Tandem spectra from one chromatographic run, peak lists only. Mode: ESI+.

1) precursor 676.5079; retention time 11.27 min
(125.099 184)
(132.990 144)
(169.143 160)
(195.106 166)
(206.142 246)
(269.199 166)
(280.269 166)
(292.297 171)
(293.306 171)
(344.226 142)
(368.250 176)
(404.240 166)
(434.054 144)
(509.261 168)
(544.376 150)
(564.379 168)
(577.517 267)
(656.626 163)
(672.626 155)
(673.515 398)
(674.498 545)
(676.504 999)

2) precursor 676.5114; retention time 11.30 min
(124.076 178)
(154.156 193)
(269.144 190)
(279.226 196)
(319.228 178)
(324.259 271)
(335.219 175)
(370.257 205)
(380.302 171)
(434.318 180)
(482.374 193)
(486.318 180)
(563.507 190)
(577.530 205)
(615.543 193)
(616.491 304)
(635.548 175)
(642.463 190)
(673.487 412)
(674.492 415)
(674.657 298)
(676.510 999)

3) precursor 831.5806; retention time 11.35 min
(117.090 217)
(147.120 165)
(233.136 240)
(295.139 202)
(334.163 647)
(339.103 185)
(348.156 170)
(354.269 176)
(363.215 193)
(434.355 170)
(659.495 202)
(670.486 196)
(720.463 185)
(765.500 199)
(774.559 326)
(779.711 182)
(820.592 196)
(827.531 182)
(828.557 185)
(829.580 881)
(829.714 170)
(831.583 999)

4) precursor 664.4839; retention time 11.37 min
(179.072 64)
(225.077 285)
(226.082 58)
(227.093 127)
(243.090 81)
(264.271 77)
(282.275 61)
(297.205 70)
(417.246 64)
(437.220 93)
(489.319 82)
(490.320 61)
(491.329 64)
(549.341 195)
(550.344 97)
(601.447 222)
(603.454 80)
(604.464 130)
(660.503 59)
(661.465 999)
(662.469 832)
(664.484 319)

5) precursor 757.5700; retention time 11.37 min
(115.079 141)
(139.149 145)
(146.978 150)
(175.045 165)
(184.075 999)
(200.119 145)
(203.125 162)
(214.153 145)
(221.088 162)
(226.946 143)
(253.108 172)
(281.141 160)
(341.192 226)
(351.218 162)
(356.840 143)
(393.218 143)
(457.319 141)
(491.289 181)
(519.272 145)
(532.473 169)
(584.385 148)
(757.570 882)

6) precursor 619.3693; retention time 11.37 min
(188.014 221)
(206.965 256)
(207.100 234)
(252.267 358)
(264.269 477)
(274.177 234)
(302.990 234)
(333.957 217)
(349.970 279)
(423.437 300)
(473.335 217)
(477.995 362)
(515.316 221)
(527.416 274)
(540.001 774)
(558.011 389)
(576.955 239)
(597.611 256)
(615.588 327)
(616.579 411)
(617.470 256)
(619.368 999)

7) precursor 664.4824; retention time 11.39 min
(136.085 51)
(179.073 65)
(199.099 43)
(207.065 99)
(225.078 269)
(226.081 91)
(227.091 111)
(243.088 51)
(489.322 125)
(491.325 44)
(492.330 58)
(549.343 111)
(550.343 76)
(551.354 104)
(552.351 45)
(601.447 142)
(602.455 50)
(603.462 171)
(604.465 41)
(661.466 999)
(662.471 715)
(664.486 266)

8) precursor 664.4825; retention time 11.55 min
(87.046 233)
(151.079 250)
(153.094 207)
(187.184 217)
(227.095 309)
(251.183 210)
(311.295 207)
(349.229 256)
(356.225 227)
(483.715 214)
(507.383 220)
(549.341 299)
(550.338 273)
(551.367 506)
(601.444 266)
(603.458 312)
(660.501 256)
(661.471 980)
(661.656 217)
(662.473 957)
(662.608 247)
(664.484 999)

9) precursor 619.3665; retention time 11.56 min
(87.060 288)
(121.068 424)
(139.144 313)
(238.180 399)
(249.133 323)
(264.267 878)
(268.307 278)
(341.208 328)
(351.953 308)
(355.366 308)
(393.965 484)
(394.960 308)
(415.974 363)
(435.997 288)
(453.215 282)
(455.994 333)
(478.970 348)
(540.009 510)
(558.031 288)
(573.359 535)
(617.417 303)
(619.367 999)

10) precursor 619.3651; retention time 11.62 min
(89.940 356)
(107.052 472)
(107.089 486)
(162.046 554)
(168.003 800)
(243.942 397)
(264.268 780)
(289.940 363)
(311.947 424)
(331.960 581)
(353.969 424)
(395.979 383)
(415.973 438)
(455.222 363)
(457.013 383)
(478.005 356)
(478.974 342)
(515.339 438)
(540.012 999)
(541.013 383)
(558.022 616)
(592.364 335)

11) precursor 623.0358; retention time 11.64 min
(125.992 268)
(162.011 263)
(167.947 305)
(250.257 289)
(264.274 258)
(289.947 326)
(311.957 263)
(315.197 258)
(350.221 258)
(352.953 263)
(393.967 279)
(395.968 263)
(399.004 247)
(414.037 252)
(415.963 268)
(416.954 284)
(475.996 347)
(537.974 368)
(540.008 999)
(541.013 394)
(558.019 447)
(623.034 689)

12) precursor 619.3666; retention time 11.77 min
(111.117 250)
(121.107 217)
(126.001 187)
(192.902 263)
(239.153 207)
(264.265 572)
(338.228 200)
(406.367 220)
(413.982 309)
(457.974 233)
(475.989 335)
(477.987 276)
(478.982 270)
(491.386 223)
(500.314 217)
(532.505 187)
(540.005 286)
(541.008 194)
(556.508 197)
(558.006 210)
(573.355 394)
(619.364 999)

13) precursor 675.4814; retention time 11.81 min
(87.044 189)
(153.055 195)
(177.087 173)
(220.188 179)
(236.096 232)
(239.249 232)
(350.307 195)
(474.308 192)
(530.386 173)
(535.419 173)
(557.457 186)
(561.378 179)
(563.360 356)
(565.417 198)
(592.488 182)
(593.368 176)
(614.482 192)
(615.478 176)
(615.529 201)
(672.652 207)
(673.955 192)
(675.480 999)

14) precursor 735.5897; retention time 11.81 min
(95.089 135)
(117.095 165)
(184.075 434)
(239.111 196)
(251.142 202)
(280.148 135)
(297.143 232)
(391.261 999)
(391.324 133)
(392.265 340)
(409.837 135)
(410.279 255)
(521.397 379)
(539.414 141)
(576.492 151)
(651.529 342)
(677.484 281)
(677.603 130)
(679.480 135)
(713.469 126)
(733.532 128)
(735.589 257)

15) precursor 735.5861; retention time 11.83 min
(184.076 238)
(234.125 81)
(240.234 77)
(242.284 78)
(262.095 76)
(279.132 164)
(286.107 86)
(363.266 113)
(381.274 93)
(391.261 999)
(392.262 458)
(409.274 179)
(410.273 161)
(521.395 374)
(522.397 186)
(539.405 74)
(546.356 93)
(577.456 121)
(623.457 86)
(651.521 148)
(677.460 140)
(735.593 217)

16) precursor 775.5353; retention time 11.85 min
(118.058 98)
(141.166 131)
(184.074 160)
(206.146 135)
(221.080 176)
(249.136 102)
(265.070 217)
(283.088 213)
(291.174 93)
(350.274 129)
(392.204 115)
(453.274 116)
(459.270 115)
(564.231 115)
(579.021 96)
(619.403 102)
(663.409 113)
(715.510 191)
(771.562 109)
(772.490 102)
(773.564 127)
(775.536 999)

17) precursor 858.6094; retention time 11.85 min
(87.053 134)
(115.081 124)
(124.092 132)
(131.037 172)
(137.056 126)
(229.139 143)
(245.862 139)
(293.171 208)
(293.210 145)
(309.097 237)
(310.099 124)
(311.115 225)
(348.155 166)
(366.161 124)
(367.172 199)
(385.220 124)
(391.275 168)
(392.283 241)
(426.191 132)
(496.307 147)
(577.515 141)
(858.604 999)

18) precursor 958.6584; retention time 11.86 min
(87.044 126)
(203.134 146)
(293.219 110)
(325.034 110)
(359.195 130)
(380.176 143)
(392.290 132)
(407.190 97)
(422.264 108)
(425.211 112)
(429.373 128)
(462.248 97)
(481.253 112)
(540.282 108)
(575.377 132)
(602.433 101)
(650.445 95)
(707.461 93)
(897.634 97)
(954.676 95)
(956.636 161)
(958.653 999)

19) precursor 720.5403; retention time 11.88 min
(87.046 114)
(128.112 91)
(153.054 85)
(203.934 114)
(257.217 88)
(260.055 91)
(281.176 91)
(294.162 92)
(390.237 85)
(392.290 98)
(439.790 85)
(452.301 260)
(564.419 154)
(577.526 134)
(578.531 92)
(606.558 99)
(608.411 205)
(609.417 217)
(635.499 91)
(660.513 85)
(717.610 99)
(720.539 999)

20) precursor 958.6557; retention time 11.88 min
(180.120 91)
(206.140 114)
(236.187 141)
(278.967 122)
(325.130 102)
(330.074 143)
(349.128 117)
(406.192 95)
(407.201 141)
(422.268 95)
(469.313 93)
(593.400 143)
(594.427 134)
(780.559 110)
(900.672 105)
(906.007 165)
(954.672 107)
(955.673 95)
(955.747 107)
(956.635 153)
(956.737 98)
(958.652 999)

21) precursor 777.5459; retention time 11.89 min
(126.958 63)
(135.129 55)
(137.139 59)
(153.052 62)
(155.008 61)
(200.122 69)
(221.080 86)
(251.160 57)
(265.071 69)
(267.086 96)
(285.099 82)
(286.091 91)
(341.159 91)
(391.261 108)
(443.080 54)
(664.424 58)
(665.400 81)
(715.530 71)
(721.485 74)
(734.448 57)
(775.532 521)
(777.544 999)

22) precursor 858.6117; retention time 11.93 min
(162.956 177)
(175.141 172)
(177.142 208)
(199.083 155)
(217.089 149)
(229.137 177)
(237.109 307)
(241.153 208)
(263.097 155)
(263.119 158)
(283.260 200)
(309.098 248)
(312.119 194)
(312.156 160)
(351.120 158)
(389.224 163)
(403.195 155)
(477.317 155)
(801.537 183)
(811.743 225)
(856.624 245)
(858.612 999)

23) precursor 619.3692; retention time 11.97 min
(117.090 141)
(153.050 124)
(223.222 139)
(249.968 176)
(264.269 117)
(332.114 126)
(351.961 126)
(414.964 129)
(476.002 196)
(490.295 129)
(512.500 131)
(527.344 119)
(540.000 283)
(540.074 136)
(558.025 206)
(560.036 139)
(573.419 119)
(601.462 131)
(617.402 213)
(617.491 112)
(617.598 121)
(619.365 999)

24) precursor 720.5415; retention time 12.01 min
(101.101 42)
(194.080 33)
(234.155 40)
(260.158 36)
(262.130 37)
(278.137 108)
(279.149 33)
(324.142 46)
(372.251 34)
(392.286 33)
(394.272 37)
(436.277 133)
(454.297 34)
(496.291 133)
(548.393 132)
(549.394 69)
(577.514 69)
(579.522 35)
(608.419 311)
(609.422 142)
(718.566 42)
(720.540 999)

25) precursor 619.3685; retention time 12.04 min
(163.075 190)
(289.950 239)
(348.779 204)
(353.988 222)
(457.979 183)
(501.472 162)
(515.312 183)
(527.349 225)
(528.545 186)
(540.003 250)
(558.015 218)
(573.362 246)
(600.394 200)
(616.373 165)
(616.461 183)
(616.503 172)
(616.580 338)
(616.616 278)
(617.237 169)
(617.481 278)
(617.613 179)
(619.366 999)

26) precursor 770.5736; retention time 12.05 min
(121.068 134)
(177.126 131)
(209.089 141)
(221.079 171)
(221.139 138)
(260.172 202)
(263.094 148)
(265.075 237)
(267.089 999)
(268.093 131)
(283.100 150)
(285.096 227)
(286.111 176)
(293.175 141)
(321.143 129)
(341.162 289)
(447.309 131)
(481.336 134)
(659.454 143)
(726.997 160)
(728.976 157)
(753.600 162)

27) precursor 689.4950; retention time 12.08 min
(99.082 147)
(133.090 137)
(134.104 140)
(159.136 149)
(177.110 149)
(212.090 135)
(233.172 154)
(247.166 137)
(250.150 132)
(344.655 166)
(365.027 147)
(375.249 179)
(433.351 157)
(538.592 193)
(576.501 147)
(577.375 367)
(578.380 201)
(631.494 193)
(635.453 159)
(686.423 140)
(686.530 171)
(689.493 999)

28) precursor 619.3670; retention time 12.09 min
(107.085 149)
(117.090 141)
(139.036 164)
(165.089 146)
(177.147 144)
(205.133 188)
(341.312 231)
(376.398 146)
(392.195 182)
(413.967 155)
(431.301 146)
(475.992 173)
(477.977 193)
(490.289 173)
(520.413 170)
(540.010 357)
(573.354 149)
(617.404 146)
(617.460 299)
(617.497 144)
(617.554 152)
(619.365 999)

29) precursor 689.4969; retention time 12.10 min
(140.963 42)
(197.072 49)
(202.121 42)
(218.125 47)
(239.065 46)
(241.070 57)
(265.270 42)
(272.245 54)
(284.271 57)
(313.262 43)
(315.289 49)
(450.253 45)
(465.248 61)
(466.244 48)
(533.373 42)
(533.447 42)
(577.371 306)
(578.372 51)
(579.374 88)
(686.531 51)
(687.597 48)
(689.497 999)

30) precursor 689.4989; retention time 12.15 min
(90.067 23)
(90.982 26)
(146.100 23)
(207.103 19)
(239.059 38)
(253.113 31)
(294.923 20)
(299.185 21)
(312.190 20)
(351.938 19)
(465.249 68)
(543.516 22)
(577.372 288)
(578.377 79)
(579.378 37)
(579.451 22)
(580.399 42)
(686.643 26)
(687.431 24)
(687.522 24)
(687.620 22)
(689.499 999)

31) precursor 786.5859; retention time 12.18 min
(87.044 115)
(203.129 104)
(251.129 92)
(261.173 91)
(275.196 95)
(295.132 82)
(309.282 88)
(314.185 91)
(323.238 94)
(351.260 91)
(396.277 88)
(404.251 84)
(509.400 98)
(511.323 85)
(550.416 92)
(613.308 90)
(662.481 87)
(673.490 107)
(724.575 85)
(781.545 88)
(784.579 482)
(786.587 999)

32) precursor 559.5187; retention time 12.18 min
(90.063 126)
(167.126 149)
(191.107 161)
(204.136 141)
(221.136 126)
(226.950 158)
(240.953 167)
(243.046 158)
(264.266 138)
(267.176 170)
(275.169 252)
(295.006 129)
(299.306 144)
(304.973 123)
(385.204 129)
(392.708 138)
(472.977 167)
(491.498 190)
(542.683 149)
(545.479 155)
(557.387 149)
(559.521 999)

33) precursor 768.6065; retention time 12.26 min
(164.011 504)
(164.069 309)
(166.097 262)
(179.103 258)
(207.134 766)
(232.145 300)
(250.147 364)
(256.080 267)
(276.123 343)
(278.139 999)
(279.140 495)
(280.144 440)
(322.128 643)
(327.051 318)
(335.219 343)
(378.182 436)
(389.221 258)
(391.288 512)
(396.208 275)
(424.268 406)
(516.386 267)
(766.542 580)

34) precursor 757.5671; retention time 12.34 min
(140.072 33)
(185.077 58)
(199.111 36)
(223.093 32)
(232.150 31)
(260.164 35)
(269.288 32)
(431.259 32)
(432.245 33)
(445.292 35)
(495.284 33)
(523.574 33)
(575.484 31)
(620.541 46)
(645.444 58)
(689.498 40)
(691.507 89)
(692.523 33)
(697.493 39)
(753.530 44)
(754.521 40)
(757.570 999)

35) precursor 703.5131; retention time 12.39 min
(135.085 167)
(158.978 126)
(181.087 137)
(189.089 120)
(199.114 129)
(207.137 144)
(226.049 137)
(278.184 131)
(313.191 150)
(323.200 212)
(325.202 334)
(341.195 229)
(343.210 141)
(413.220 135)
(460.991 120)
(520.376 133)
(533.372 120)
(645.357 148)
(646.385 148)
(701.388 232)
(701.431 189)
(703.513 999)

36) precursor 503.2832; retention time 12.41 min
(178.117 150)
(179.102 194)
(213.011 155)
(213.107 158)
(223.176 128)
(255.224 117)
(259.827 111)
(283.256 147)
(301.161 183)
(341.198 147)
(399.245 264)
(411.261 147)
(418.415 158)
(457.267 191)
(458.280 128)
(459.285 130)
(465.225 136)
(478.451 139)
(500.443 125)
(500.525 147)
(501.340 119)
(503.282 999)

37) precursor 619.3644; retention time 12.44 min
(183.966 203)
(217.118 250)
(239.101 218)
(250.143 175)
(283.266 214)
(285.001 185)
(287.938 218)
(322.925 221)
(335.330 200)
(340.420 250)
(393.962 189)
(411.958 182)
(478.001 457)
(505.344 285)
(520.589 182)
(528.538 214)
(531.311 196)
(535.434 207)
(573.361 218)
(616.578 182)
(617.470 510)
(619.363 999)

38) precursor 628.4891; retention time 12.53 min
(240.117 79)
(311.292 77)
(320.292 76)
(327.094 71)
(341.196 100)
(341.361 87)
(362.272 84)
(466.407 95)
(478.466 98)
(531.332 76)
(533.328 82)
(560.375 81)
(560.505 999)
(560.610 81)
(560.949 77)
(561.503 416)
(562.510 155)
(585.573 87)
(612.501 100)
(615.816 81)
(625.448 79)
(625.542 87)

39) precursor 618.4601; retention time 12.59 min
(82.944 191)
(89.058 129)
(186.205 123)
(239.092 117)
(251.075 115)
(290.929 127)
(422.002 109)
(477.473 131)
(488.372 113)
(505.345 115)
(507.366 127)
(508.452 133)
(528.346 121)
(535.440 117)
(539.999 123)
(560.406 125)
(560.500 999)
(561.504 580)
(562.511 158)
(571.434 137)
(596.896 131)
(616.574 203)

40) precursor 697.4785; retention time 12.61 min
(115.969 134)
(156.144 115)
(173.094 127)
(206.142 131)
(218.116 125)
(254.143 115)
(294.186 113)
(352.251 125)
(363.229 125)
(399.225 113)
(410.138 125)
(455.154 146)
(526.435 125)
(560.504 999)
(561.506 530)
(613.518 202)
(652.391 111)
(660.377 144)
(693.548 125)
(694.631 225)
(694.684 117)
(695.641 161)

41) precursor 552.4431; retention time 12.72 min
(107.965 92)
(126.140 85)
(162.054 108)
(169.204 89)
(190.168 101)
(249.111 85)
(261.256 115)
(262.182 124)
(264.274 114)
(282.274 110)
(282.314 94)
(287.225 82)
(288.198 999)
(289.201 303)
(314.188 94)
(317.010 82)
(322.252 101)
(345.199 112)
(367.299 82)
(543.623 122)
(550.632 371)
(552.441 85)

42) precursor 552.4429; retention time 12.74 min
(124.935 64)
(155.102 73)
(159.074 61)
(172.107 62)
(189.018 72)
(191.060 64)
(205.114 53)
(221.144 60)
(250.257 64)
(264.273 118)
(265.271 53)
(282.276 60)
(288.199 999)
(289.200 174)
(290.209 110)
(298.230 52)
(311.295 53)
(313.168 67)
(348.078 97)
(550.573 61)
(550.628 317)
(550.704 53)

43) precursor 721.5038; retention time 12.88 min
(102.092 40)
(241.041 40)
(375.984 36)
(437.210 47)
(438.413 46)
(477.381 42)
(495.261 114)
(495.721 42)
(496.385 42)
(497.267 46)
(542.508 37)
(551.328 124)
(552.325 145)
(578.517 46)
(607.394 200)
(626.513 42)
(663.455 80)
(664.452 131)
(685.435 999)
(686.434 49)
(718.557 60)
(719.560 100)

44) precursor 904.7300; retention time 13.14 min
(124.096 119)
(157.125 146)
(171.205 125)
(205.113 121)
(240.120 117)
(242.154 174)
(242.287 999)
(243.945 188)
(247.166 230)
(336.227 119)
(392.782 129)
(404.877 123)
(461.862 127)
(551.320 131)
(588.684 127)
(602.441 117)
(607.388 275)
(663.457 131)
(664.471 180)
(670.615 139)
(839.691 119)
(904.733 170)

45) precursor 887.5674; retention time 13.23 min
(121.105 125)
(124.088 125)
(139.149 111)
(207.999 143)
(225.137 999)
(227.129 111)
(229.111 107)
(281.123 109)
(283.020 217)
(284.020 183)
(306.283 111)
(324.808 125)
(337.271 117)
(439.219 109)
(441.710 149)
(491.696 113)
(561.674 119)
(605.556 328)
(606.552 135)
(610.475 111)
(627.567 117)
(707.169 121)

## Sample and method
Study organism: Homo sapiens
MS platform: maXis
Preparation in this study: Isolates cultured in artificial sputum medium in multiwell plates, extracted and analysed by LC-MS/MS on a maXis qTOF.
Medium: artificial sputum medium
Material: culture
Project: CF Strains ASM Media
